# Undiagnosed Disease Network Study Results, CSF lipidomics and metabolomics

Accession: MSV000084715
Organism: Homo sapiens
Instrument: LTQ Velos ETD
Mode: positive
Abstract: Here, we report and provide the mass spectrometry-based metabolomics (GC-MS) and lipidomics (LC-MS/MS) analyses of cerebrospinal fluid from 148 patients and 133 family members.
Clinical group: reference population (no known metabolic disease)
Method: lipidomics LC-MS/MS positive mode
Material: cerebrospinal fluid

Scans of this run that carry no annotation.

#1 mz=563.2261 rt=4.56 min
127.016 2
165.031 4
179.046 2
181.026 6
195.042 50
245.094 4
283.108 5
313.119 14
369.182 30
383.066 3
439.128 94
495.191 100

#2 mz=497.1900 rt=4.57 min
127.015 10
179.047 8
181.026 23
182.029 8
195.042 67
196.045 30
197.046 22
284.112 11
313.119 17
314.123 28
315.125 20
369.182 19
370.185 54
371.188 48
439.127 16
440.131 83
441.133 100
497.196 80

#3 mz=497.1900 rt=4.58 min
195.054 4
369.254 3
370.227 10
371.192 6
439.201 21
440.198 100
441.097 90
441.702 3

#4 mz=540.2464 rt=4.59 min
133.086 4
165.031 3
179.047 3
181.026 5
195.042 39
209.057 2
245.094 3
283.109 5
313.120 13
369.182 33
383.065 4
439.128 86
495.191 100

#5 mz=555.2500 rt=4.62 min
255.068 5
429.229 9
477.772 2
487.287 8
492.986 100
495.212 11
496.202 23
497.220 22
502.735 2
527.259 2
549.510 3

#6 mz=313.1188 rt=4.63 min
83.074 53
175.024 29
181.096 9
187.063 2
227.089 10
231.165 7
235.275 2
239.185 7
243.124 6
257.075 100
271.211 6
277.025 2
285.260 4
295.313 16

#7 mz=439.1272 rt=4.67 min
165.110 5
194.978 100
259.079 3
313.106 21
383.026 33

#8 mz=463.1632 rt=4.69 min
189.090 2
245.163 1
252.228 1
253.174 3
274.992 15
313.185 1
351.054 8
406.262 2
407.105 36
454.882 2
463.165 100

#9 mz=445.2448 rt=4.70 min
117.131 88
287.023 7
319.157 24
333.161 15
340.864 15
351.689 9
357.389 10
375.157 7
376.343 12
382.106 9
386.274 31
387.250 78
401.323 15
402.355 10
404.245 15
427.252 35
429.104 100
436.375 19

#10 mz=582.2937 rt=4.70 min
229.844 2
274.263 3
444.424 3
465.672 4
480.258 6
488.582 100
489.371 30
494.356 5
495.203 57
503.014 84
503.779 10
516.121 5
531.538 5
535.790 4
564.231 3
565.243 4
566.768 4
572.986 12

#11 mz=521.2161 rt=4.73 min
303.086 9
313.257 5
397.723 4
414.780 8
419.900 5
422.016 13
427.874 4
428.675 100
453.321 5
454.318 5
457.871 11
459.033 28
459.994 6
463.211 5
465.228 7
504.305 11
512.771 37
521.222 10

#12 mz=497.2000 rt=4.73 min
113.000 3
165.031 11
166.035 4
189.031 4
195.042 100
196.045 50
197.046 39
245.094 6
246.097 5
247.099 3
370.186 5
371.188 5
384.069 3
385.071 3
439.128 7
440.132 38
441.134 70
497.197 35

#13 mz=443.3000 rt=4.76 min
117.080 99
315.236 2
385.137 100
402.124 3
425.320 3
426.165 3
434.315 18

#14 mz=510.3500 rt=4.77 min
102.067 25
103.039 75
103.075 7
117.091 5
124.080 21
131.070 11
133.086 100
146.094 9
147.065 10
155.099 9
175.096 7
177.112 45
181.026 7
199.125 8
209.057 5
221.138 11
370.185 7
454.147 17

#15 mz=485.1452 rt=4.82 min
298.252 6
299.245 7
384.680 15
385.365 9
391.799 18
392.768 15
417.348 16
419.231 100
419.903 6
422.885 66
423.913 85
425.145 40
426.351 13
443.290 7
466.461 8
467.354 31
468.345 14
476.650 37

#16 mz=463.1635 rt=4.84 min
179.033 3
188.991 5
245.005 4
253.120 6
274.960 29
350.968 18
407.062 100
407.832 4
454.860 3

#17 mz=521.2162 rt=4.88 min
303.179 14
398.990 3
414.852 3
420.317 5
421.703 65
428.698 100
429.334 7
442.418 5
453.225 5
454.156 4
459.411 14
463.213 24
463.989 4
475.143 3
503.296 8
504.382 6
512.161 6
512.847 14

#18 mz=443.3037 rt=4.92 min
117.051 100
384.384 14
385.208 75

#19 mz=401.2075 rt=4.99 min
189.014 29
241.027 6
245.007 100
301.097 5
345.126 6

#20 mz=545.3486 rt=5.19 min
102.067 33
103.039 41
113.060 3
117.090 5
124.080 19
131.070 12
133.086 100
134.089 7
146.093 8
147.065 4
175.096 3
177.112 32
178.115 3
221.140 4
245.034 8
327.208 3
419.178 5
485.016 3

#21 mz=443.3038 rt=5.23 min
117.063 100
350.758 3
377.058 2
383.747 3
385.132 89
385.850 6
386.879 3
397.228 11
425.324 3
426.358 3
443.302 16

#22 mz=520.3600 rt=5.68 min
102.067 25
117.091 4
124.080 17
131.070 6
133.086 100
134.089 4
146.093 8
155.099 12
168.107 3
175.096 5
177.112 43
199.125 9
221.138 14
265.164 4
309.191 2

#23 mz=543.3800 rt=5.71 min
102.067 19
103.039 78
103.075 10
117.091 4
124.080 15
131.070 11
133.086 100
146.094 7
147.065 10
155.099 13
168.107 4
175.097 8
177.112 48
191.091 5
199.125 13
221.138 17
235.117 6
265.164 5

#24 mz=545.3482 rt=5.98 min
283.201 20
315.225 11
319.101 10
328.119 13
363.424 28
377.136 11
395.882 14
401.160 44
444.263 18
452.387 16
454.554 49
474.317 49
478.533 100
489.219 26
495.714 35
512.385 27
525.783 24
536.831 27

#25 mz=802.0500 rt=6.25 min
90.062 5
102.067 13
113.060 2
117.090 4
124.080 11
131.070 9
133.086 100
134.089 14
146.094 3
155.099 8
175.096 5
177.112 35
178.116 7
199.124 6
221.138 8

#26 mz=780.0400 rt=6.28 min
90.063 5
102.067 12
113.060 2
117.091 5
124.080 5
131.070 9
133.086 100
134.089 13
146.094 4
155.099 4
175.096 4
177.112 35
178.115 6
199.125 6
219.123 2
221.138 8
493.598 2
547.068 2

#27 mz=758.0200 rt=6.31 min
102.067 14
113.060 2
117.091 5
124.081 9
131.070 7
133.086 100
134.089 13
146.094 4
155.099 7
175.096 5
177.112 34
178.115 5
199.125 6
221.138 9
265.164 2

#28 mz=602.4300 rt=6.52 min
94.865 5
102.067 9
104.006 5
124.080 8
133.086 100
163.962 5
177.063 7
177.112 36
221.141 7
332.993 7
337.755 6
405.323 6
464.554 6
471.918 5

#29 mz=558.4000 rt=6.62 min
102.067 18
124.080 16
131.070 4
133.086 100
146.093 3
155.098 12
175.096 3
177.112 44
199.124 8
221.138 14
296.921 2
383.342 2
554.979 2

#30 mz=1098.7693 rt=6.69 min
113.060 2
117.091 5
131.070 10
133.086 100
175.096 5
177.112 19

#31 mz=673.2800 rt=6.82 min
198.992 8
331.086 21
387.148 21
449.031 2
505.094 26
561.156 100
617.219 58
673.282 9

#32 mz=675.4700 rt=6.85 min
102.067 16
117.091 3
124.080 10
131.070 7
133.086 100
134.089 4
146.094 5
155.099 9
175.096 6
177.112 41
199.125 9
221.138 12
265.164 3
389.146 4
563.154 26
564.157 6
619.218 35
620.220 11

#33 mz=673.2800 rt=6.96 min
331.086 6
387.149 14
505.095 9
561.157 72
617.220 100
673.282 39

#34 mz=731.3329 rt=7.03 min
235.080 2
249.109 3
279.184 2
411.293 2
425.249 2
513.306 13
514.308 4
531.261 20
532.346 11
644.539 2
664.557 6
673.245 100
675.279 3
695.485 8
696.531 4
713.630 8
714.551 5

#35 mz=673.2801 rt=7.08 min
198.992 6
331.086 16
387.148 20
505.094 22
561.156 100
617.219 68
673.282 13

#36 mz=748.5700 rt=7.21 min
90.063 3
131.070 5
133.086 100
134.089 22
175.096 3
177.112 19
178.115 6
221.138 2
479.128 6
541.090 2
691.192 6
692.194 4

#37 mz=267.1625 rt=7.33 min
97.056 12
103.098 4
149.037 4
157.191 4
171.199 12
177.074 5
179.189 9
193.207 6
195.167 12
207.157 14
209.075 17
221.185 4
225.199 15
231.166 15
239.256 13
240.227 5
249.283 65
267.162 100

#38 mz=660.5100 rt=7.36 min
90.063 7
131.070 5
133.086 100
134.089 30
135.090 9
177.112 26
178.115 11
179.117 4
184.073 3
221.138 6
239.149 2
416.256 2
417.262 2
459.278 3
460.282 10
461.285 14

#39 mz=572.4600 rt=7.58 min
133.067 3
177.172 3
371.276 68
372.209 100
373.167 45
513.241 7
554.351 70
555.371 36

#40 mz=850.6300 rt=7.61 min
117.091 3
131.070 7
133.086 100
134.089 26
135.090 6
175.096 3
177.112 18
178.115 7
221.138 2

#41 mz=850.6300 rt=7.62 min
309.133 2
548.315 2
592.311 3
593.404 3
635.398 30
636.407 100
637.328 100
832.661 8
833.570 19

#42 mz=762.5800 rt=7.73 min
131.070 5
133.086 100
134.089 22
135.090 2
175.096 3
177.112 24
178.115 7
221.138 2

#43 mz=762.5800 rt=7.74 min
177.132 3
309.143 2
460.262 2
504.287 3
547.493 76
548.293 100
549.187 15
744.442 19
745.469 3

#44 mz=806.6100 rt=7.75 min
91.063 3
117.091 2
131.070 6
133.086 100
134.089 26
135.090 6
175.096 4
177.112 28
178.115 10
179.117 4
221.138 4
592.358 2
593.365 2

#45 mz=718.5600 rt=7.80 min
90.063 2
131.070 4
133.086 100
134.089 25
135.090 4
175.096 3
177.112 22
178.115 8
184.073 8
221.138 3
660.289 22

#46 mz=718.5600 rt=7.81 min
177.091 3
460.308 3
503.420 61
504.330 100
505.255 39
660.318 6
700.461 18
701.505 7

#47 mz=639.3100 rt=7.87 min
337.023 3
338.027 3
339.028 2
393.086 5
394.089 8
395.091 7
471.122 3
525.181 2
526.183 15
527.186 31
582.245 25
583.248 100
639.311 15

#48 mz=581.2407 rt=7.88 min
147.117 6
189.164 2
239.047 6
295.109 3
337.024 33
338.027 2
393.086 49
394.090 5
469.118 20
470.121 3
525.180 84
526.184 15
581.242 100

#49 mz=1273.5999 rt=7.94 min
525.155 12
581.203 39
637.295 100

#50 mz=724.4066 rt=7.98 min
459.200 18
460.383 9
520.474 13
536.103 12
557.894 10
637.422 39
638.366 100
659.494 33
662.792 13
664.474 8
666.367 18
668.421 25
675.486 27
688.251 26
690.654 52
692.518 8
706.536 44
707.558 38

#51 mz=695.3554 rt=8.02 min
184.002 48
222.140 11
321.042 3
370.408 7
386.248 8
572.405 4
620.324 4
634.555 23
635.308 6
637.320 4
659.242 19
663.428 7
677.257 40
678.615 70
686.210 34
686.867 100
687.895 30

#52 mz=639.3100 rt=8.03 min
337.023 3
338.026 3
393.086 5
394.089 10
395.091 7
471.121 2
526.183 14
527.186 30
582.245 23
583.248 100
639.311 15

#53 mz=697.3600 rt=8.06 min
568.871 2
590.908 10
637.235 100
638.214 17
639.347 3
659.157 21
660.302 6
679.627 5
680.496 3
688.400 5

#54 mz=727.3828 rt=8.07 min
283.108 3
313.120 5
369.182 39
370.186 6
557.206 20
558.209 3
613.268 80
614.272 22
659.281 2
669.330 100
670.335 28
727.386 5

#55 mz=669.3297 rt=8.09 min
370.082 21
557.112 5
558.165 39
613.196 63
613.878 100

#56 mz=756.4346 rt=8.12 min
115.857 4
133.086 5
215.177 5
270.021 4
369.182 40
469.092 5
523.840 5
525.164 5
557.201 20
613.268 88
614.267 10
618.780 4
669.330 100
670.335 15
754.861 4

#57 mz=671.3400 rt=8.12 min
181.026 7
245.094 3
246.097 2
283.109 4
284.113 4
313.120 10
314.124 10
315.126 5
369.182 33
370.186 49
371.188 28
557.207 6
558.210 25
559.212 31
613.267 6
614.272 58
615.275 100
671.338 86

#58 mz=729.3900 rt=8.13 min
127.152 5
188.836 6
269.247 5
308.332 5
313.120 10
369.182 43
370.184 43
371.186 16
468.483 6
557.208 8
558.205 22
559.206 21
613.263 27
614.272 84
615.274 53
669.332 17
670.334 100
671.340 73

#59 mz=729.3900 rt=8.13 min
669.341 17
670.330 100
671.290 23

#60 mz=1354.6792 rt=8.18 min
557.292 10
613.246 3
669.259 100
670.177 3
686.248 24
687.563 7
689.958 2
691.445 2
1126.587 5
1294.723 9
1300.237 8

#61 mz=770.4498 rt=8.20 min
669.277 100
670.357 5
671.348 3

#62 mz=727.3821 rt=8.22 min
116.023 4
118.854 4
213.160 5
232.758 5
313.119 7
369.181 34
409.408 5
428.359 4
557.208 16
558.188 6
599.599 5
613.267 76
669.331 100

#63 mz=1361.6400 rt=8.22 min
143.812 5
197.155 5
210.920 6
325.295 6
474.120 6
532.427 6
557.177 9
691.313 74
692.316 100
693.321 60
709.629 5
904.948 5

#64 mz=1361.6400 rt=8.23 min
691.386 61
692.361 100
693.331 64

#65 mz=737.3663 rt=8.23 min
181.026 7
245.093 4
283.109 7
313.119 17
339.173 2
369.182 71
501.145 2
557.206 39
613.268 100
669.331 70

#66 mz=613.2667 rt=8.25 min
175.016 3
181.026 29
189.031 8
227.047 7
241.063 3
245.094 11
257.058 4
283.110 21
297.126 6
313.120 85
314.124 12
327.136 7
369.183 100
370.186 19
501.145 11
557.208 87
558.210 23
613.270 58

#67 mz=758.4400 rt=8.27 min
669.344 23
670.318 100
671.292 29

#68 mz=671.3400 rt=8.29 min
181.026 25
182.029 7
245.094 8
283.109 10
284.112 9
313.120 25
314.123 23
315.125 10
369.182 60
370.185 91
371.188 48
557.205 11
558.209 49
559.212 50
613.266 9
614.272 76
615.275 100
671.338 57

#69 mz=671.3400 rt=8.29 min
369.218 5
370.195 7
371.180 3
557.274 2
558.256 7
559.245 5
613.542 17
614.356 100
615.222 85

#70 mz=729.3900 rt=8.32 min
669.326 16
670.378 100
671.351 42

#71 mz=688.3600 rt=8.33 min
503.363 2
670.462 5
671.361 100

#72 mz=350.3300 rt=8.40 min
115.094 10
117.073 3
133.104 3
135.084 2
143.088 11
144.120 2
171.120 100
218.157 13

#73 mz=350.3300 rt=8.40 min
115.089 3
151.195 7
171.109 89
218.124 100
333.273 52

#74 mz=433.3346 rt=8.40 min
133.084 3
134.090 4
136.106 4
162.110 18
163.094 4
163.117 64
164.100 4
190.105 4
191.111 9
192.096 4
204.099 5
205.105 100
206.111 95
223.138 62
372.308 6
373.315 22
414.320 3
415.328 3
